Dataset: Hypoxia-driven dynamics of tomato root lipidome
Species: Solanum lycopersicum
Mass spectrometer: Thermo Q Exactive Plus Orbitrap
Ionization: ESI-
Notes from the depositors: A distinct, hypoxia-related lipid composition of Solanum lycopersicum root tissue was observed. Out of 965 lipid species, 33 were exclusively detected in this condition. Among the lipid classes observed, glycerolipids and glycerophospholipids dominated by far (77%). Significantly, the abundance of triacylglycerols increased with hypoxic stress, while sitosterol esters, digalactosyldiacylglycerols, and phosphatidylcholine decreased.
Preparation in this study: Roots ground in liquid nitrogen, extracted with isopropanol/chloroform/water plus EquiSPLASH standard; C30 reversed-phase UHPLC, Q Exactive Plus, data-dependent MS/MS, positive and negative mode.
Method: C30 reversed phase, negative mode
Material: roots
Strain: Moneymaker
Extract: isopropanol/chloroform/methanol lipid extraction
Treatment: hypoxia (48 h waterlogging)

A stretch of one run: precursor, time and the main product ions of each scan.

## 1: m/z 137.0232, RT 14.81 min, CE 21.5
57.9115 <0.13>
70.9347 <0.82>
93.0332 <0.79>
137.0233 <1.00>

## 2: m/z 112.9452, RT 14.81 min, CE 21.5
68.9942 <1.00>

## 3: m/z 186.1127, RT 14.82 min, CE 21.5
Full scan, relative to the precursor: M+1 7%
125.0958 <0.64>
142.0943 <0.04>
142.8970 <0.03>
143.0699 <0.03>
158.8917 <0.05>
186.1126 <1.00>

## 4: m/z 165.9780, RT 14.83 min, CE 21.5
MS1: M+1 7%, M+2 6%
79.0013 <0.02>
82.9625 <0.03>
165.9780 <1.00>

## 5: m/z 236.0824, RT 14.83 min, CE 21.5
85.9162 <0.12>
87.9237 <0.16>
91.9297 <0.38>
103.9185 <0.27>
126.1441 <0.12>
146.9369 <0.16>
174.0092 <0.25>
176.0245 <0.64>
178.0397 <1.00>
190.9281 <0.14>
203.0156 <0.13>
236.0846 <0.23>

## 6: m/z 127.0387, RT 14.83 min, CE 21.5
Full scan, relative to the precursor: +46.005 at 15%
64.9399 <0.37>
70.9755 <0.42>
83.0490 <1.00>
117.8911 <0.36>
127.0387 <0.78>

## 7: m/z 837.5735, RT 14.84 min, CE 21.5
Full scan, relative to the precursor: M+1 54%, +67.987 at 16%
279.2324 <0.92>
293.2489 <1.00>
362.3700 <0.08>
730.0148 <0.09>

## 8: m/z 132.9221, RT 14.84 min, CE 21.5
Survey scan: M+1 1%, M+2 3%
100.9321 <0.06>
115.9193 <1.00>
116.9191 <0.05>
132.9221 <0.18>

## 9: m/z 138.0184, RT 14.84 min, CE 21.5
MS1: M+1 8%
92.0570 <0.03>
108.0202 <0.11>
111.0073 <0.05>
138.0183 <1.00>

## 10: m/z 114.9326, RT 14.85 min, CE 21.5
68.9942 <0.54>
97.9295 <0.14>
99.9242 <0.73>
114.9327 <1.00>

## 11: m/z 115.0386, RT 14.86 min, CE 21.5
68.9942 <0.66>
71.0486 <0.09>
74.9697 <0.07>
97.0285 <0.08>
97.9298 <0.14>
99.9243 <1.00>
113.1366 <0.08>
115.0386 <0.09>

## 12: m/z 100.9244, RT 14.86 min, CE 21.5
99.9243 <0.34>
100.9245 <0.36>
100.9321 <1.00>
101.0227 <0.02>

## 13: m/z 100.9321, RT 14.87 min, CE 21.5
77.0137 <0.01>
100.9321 <1.00>

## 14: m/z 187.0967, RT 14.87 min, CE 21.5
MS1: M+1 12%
125.0958 <0.51>
126.0992 <0.03>
142.8972 <0.02>
143.8977 <0.03>
158.8920 <0.04>
159.8932 <0.05>
187.0968 <1.00>

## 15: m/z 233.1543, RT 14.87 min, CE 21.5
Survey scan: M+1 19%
50.9855 <0.01>
53.0029 <0.01>
83.0485 <0.02>
125.8864 <0.01>
159.0656 <0.02>
188.9434 <0.01>
233.1539 <1.00>

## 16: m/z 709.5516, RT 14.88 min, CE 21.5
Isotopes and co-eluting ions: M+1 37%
241.2170 <0.48>
288.2925 <1.00>
438.2608 <0.08>
709.5529 <0.51>

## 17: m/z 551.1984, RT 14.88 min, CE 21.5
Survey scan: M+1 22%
68.9942 <0.12>
92.9836 <0.04>
112.9842 <1.00>
520.2656 <0.04>
531.3202 <0.04>
534.9487 <0.04>

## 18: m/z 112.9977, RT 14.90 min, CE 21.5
68.9942 <1.00>

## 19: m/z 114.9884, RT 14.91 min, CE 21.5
68.9942 <0.74>
79.8932 <0.05>
97.9300 <0.10>
98.0231 <0.10>
99.9243 <1.00>
105.0106 <0.05>
114.9883 <0.06>

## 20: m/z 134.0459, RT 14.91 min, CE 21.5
72.9377 <0.07>
116.9194 <0.89>
117.8874 <0.08>
117.9172 <0.14>
134.0459 <1.00>

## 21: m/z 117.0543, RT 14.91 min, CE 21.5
73.0280 <0.23>
99.9243 <1.00>
100.9242 <0.13>
117.0542 <0.10>

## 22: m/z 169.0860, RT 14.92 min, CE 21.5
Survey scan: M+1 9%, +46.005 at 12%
71.0485 <0.11>
123.0803 <0.04>
125.0594 <0.09>
125.0958 <1.00>
169.0858 <0.40>

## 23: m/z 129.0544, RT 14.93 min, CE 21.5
85.0279 <1.00>
99.9241 <0.31>
101.0229 <0.28>
129.0545 <0.29>

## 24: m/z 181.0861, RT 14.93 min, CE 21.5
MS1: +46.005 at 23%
59.8982 <0.13>
112.9841 <0.36>
136.9822 <0.88>
137.0595 <0.29>
138.0272 <0.11>
139.0752 <0.42>
139.1383 <0.13>
181.0857 <1.00>

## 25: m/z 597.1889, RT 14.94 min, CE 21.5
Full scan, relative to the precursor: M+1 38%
66.0166 <0.07>
100.9319 <0.18>
115.9193 <0.38>
119.0715 <0.07>
158.9743 <1.00>
174.0045 <0.08>
256.7661 <0.07>
307.8904 <0.08>

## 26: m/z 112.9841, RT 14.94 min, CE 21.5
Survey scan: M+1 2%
68.9942 <1.00>
112.9842 <0.10>

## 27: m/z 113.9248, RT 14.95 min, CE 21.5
68.9942 <1.00>
69.9976 <0.84>
97.9297 <0.08>
113.9249 <0.67>

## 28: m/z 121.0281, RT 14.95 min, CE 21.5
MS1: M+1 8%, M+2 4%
54.8290 <0.02>
57.1943 <0.02>
60.8928 <0.02>
64.3885 <0.02>
71.1434 <0.09>
82.8250 <0.02>
94.0284 <0.07>
121.0281 <1.00>

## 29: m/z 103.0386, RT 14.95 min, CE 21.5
57.0331 <1.00>
59.0487 <0.14>
100.9245 <0.15>
103.0386 <0.41>

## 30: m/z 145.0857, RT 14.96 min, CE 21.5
83.0488 <0.12>
99.0803 <0.08>
99.9243 <0.07>
100.9321 <0.40>
101.0592 <0.14>
115.9193 <1.00>
116.9196 <0.10>
116.9273 <0.05>
145.0857 <0.12>

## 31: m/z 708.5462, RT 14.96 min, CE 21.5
241.2170 <0.43>
287.2861 <1.00>
287.3184 <0.05>
288.2923 <0.26>
438.2626 <0.07>
708.5436 <0.40>

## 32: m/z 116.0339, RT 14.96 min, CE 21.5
73.0280 <0.07>
98.0232 <0.06>
99.9243 <1.00>
116.0337 <0.04>

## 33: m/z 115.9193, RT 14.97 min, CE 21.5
99.9243 <0.12>
115.9193 <1.00>

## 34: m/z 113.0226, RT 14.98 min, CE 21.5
68.9942 <1.00>

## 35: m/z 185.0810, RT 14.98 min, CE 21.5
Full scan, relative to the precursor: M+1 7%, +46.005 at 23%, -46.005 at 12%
54.9153 <0.06>
123.0802 <0.19>
125.0958 <0.25>
140.8986 <0.40>
141.0245 <0.06>
141.0909 <1.00>
156.8936 <0.48>
167.0706 <0.08>
185.0814 <0.79>

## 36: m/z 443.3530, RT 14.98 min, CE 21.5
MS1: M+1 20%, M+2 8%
69.9336 <0.07>
69.9379 <0.04>
78.0497 <0.01>
113.0229 <0.02>
437.3889 <0.01>
443.3530 <1.00>

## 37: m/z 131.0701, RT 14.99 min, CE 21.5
85.0645 <0.41>
87.0435 <1.00>
99.9243 <0.32>
113.0233 <0.17>
113.9248 <0.54>
131.0702 <0.53>

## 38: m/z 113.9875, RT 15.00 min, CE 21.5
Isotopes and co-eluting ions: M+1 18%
59.0488 <0.04>
68.9942 <1.00>
69.9976 <0.87>
97.9297 <0.08>
113.9877 <0.20>

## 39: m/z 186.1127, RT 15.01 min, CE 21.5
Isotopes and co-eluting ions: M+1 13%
125.0958 <0.63>
142.0938 <0.03>
142.8967 <0.06>
158.8922 <0.12>
186.1127 <1.00>

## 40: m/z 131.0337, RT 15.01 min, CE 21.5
67.0720 <0.12>
85.0641 <0.35>
86.0618 <0.09>
87.0436 <1.00>
99.9242 <0.26>
113.9250 <0.59>
131.0336 <0.30>

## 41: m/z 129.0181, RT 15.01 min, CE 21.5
85.0279 <1.00>
99.9248 <0.23>
101.0227 <0.37>
129.0179 <0.81>

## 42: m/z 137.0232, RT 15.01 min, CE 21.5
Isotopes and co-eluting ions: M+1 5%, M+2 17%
83.9830 <0.13>
93.0332 <0.90>
108.0203 <0.17>
137.0230 <1.00>

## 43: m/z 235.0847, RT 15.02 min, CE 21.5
89.9240 <0.31>
90.9317 <0.78>
102.9321 <0.27>
103.9188 <0.38>
103.9373 <0.24>
106.9272 <0.40>
128.9842 <0.49>
145.0155 <1.00>
146.9582 <0.74>
219.2261 <0.30>
219.2442 <0.39>
229.1083 <0.25>

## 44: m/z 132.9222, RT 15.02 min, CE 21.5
100.9320 <0.07>
115.9193 <1.00>
116.9196 <0.05>
132.9222 <0.21>

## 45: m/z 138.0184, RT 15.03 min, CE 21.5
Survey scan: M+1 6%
72.0155 <0.03>
108.0203 <0.12>
111.0075 <0.03>
132.1297 <0.03>
138.0184 <1.00>

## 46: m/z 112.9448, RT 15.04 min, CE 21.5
68.9942 <1.00>

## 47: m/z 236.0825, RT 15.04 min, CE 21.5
70.9387 <0.48>
70.9428 <0.21>
91.9300 <0.27>
103.9188 <0.53>
107.9252 <0.14>
145.9289 <0.20>
163.8448 <0.13>
174.0083 <0.21>
176.0236 <0.79>
178.0400 <1.00>
190.9295 <0.14>
204.9396 <0.19>
236.0847 <0.20>

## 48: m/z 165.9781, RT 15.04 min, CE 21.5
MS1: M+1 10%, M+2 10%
55.9645 <0.02>
82.9092 <0.02>
84.9293 <0.02>
165.9780 <1.00>

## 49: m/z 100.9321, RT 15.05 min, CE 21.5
50.0334 <0.01>
57.0330 <0.01>
100.9321 <1.00>

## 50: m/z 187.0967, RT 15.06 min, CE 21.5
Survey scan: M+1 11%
125.0958 <0.54>
126.0993 <0.03>
142.8969 <0.04>
143.8981 <0.08>
158.8919 <0.08>
159.8925 <0.11>
169.0854 <0.03>
187.0968 <1.00>

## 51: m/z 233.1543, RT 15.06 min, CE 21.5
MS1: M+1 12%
68.0551 <0.01>
83.0485 <0.01>
97.0639 <0.01>
159.0650 <0.02>
188.9421 <0.02>
190.1664 <0.01>
233.1540 <1.00>

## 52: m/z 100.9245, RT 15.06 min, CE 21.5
52.9899 <0.02>
57.0330 <0.04>
74.9027 <0.02>
83.0433 <0.02>
100.9246 <1.00>

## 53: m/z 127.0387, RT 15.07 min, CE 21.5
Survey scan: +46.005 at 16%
60.0496 <0.29>
83.0486 <1.00>
127.0387 <0.68>

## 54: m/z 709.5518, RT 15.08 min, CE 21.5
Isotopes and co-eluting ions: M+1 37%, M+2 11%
241.2169 <0.31>
288.2925 <1.00>
438.2626 <0.07>
709.5516 <0.40>

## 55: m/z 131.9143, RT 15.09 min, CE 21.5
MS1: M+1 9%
68.9831 <0.35>
68.9874 <0.13>
99.9243 <0.07>
100.9320 <0.07>
115.9193 <1.00>

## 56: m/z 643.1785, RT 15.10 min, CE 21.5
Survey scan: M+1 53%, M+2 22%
69.0568 <0.79>
69.0610 <0.21>
100.9320 <0.18>
115.9194 <0.48>
158.9743 <1.00>
534.3976 <0.05>
638.7299 <0.04>

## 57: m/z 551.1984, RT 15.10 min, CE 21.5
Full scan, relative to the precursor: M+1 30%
68.9942 <0.09>
112.9842 <1.00>

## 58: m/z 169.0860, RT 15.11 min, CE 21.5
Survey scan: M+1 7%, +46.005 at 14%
71.0486 <0.10>
97.0642 <0.04>
107.0479 <0.04>
125.0592 <0.10>
125.0958 <1.00>
126.0994 <0.04>
169.0859 <0.43>

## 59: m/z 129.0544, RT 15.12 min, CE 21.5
70.8961 <1.00>
85.0279 <0.99>
90.0907 <0.16>
99.9244 <0.42>
101.0229 <0.24>

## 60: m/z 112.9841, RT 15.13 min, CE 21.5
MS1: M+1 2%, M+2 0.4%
68.9942 <1.00>
112.9841 <0.10>
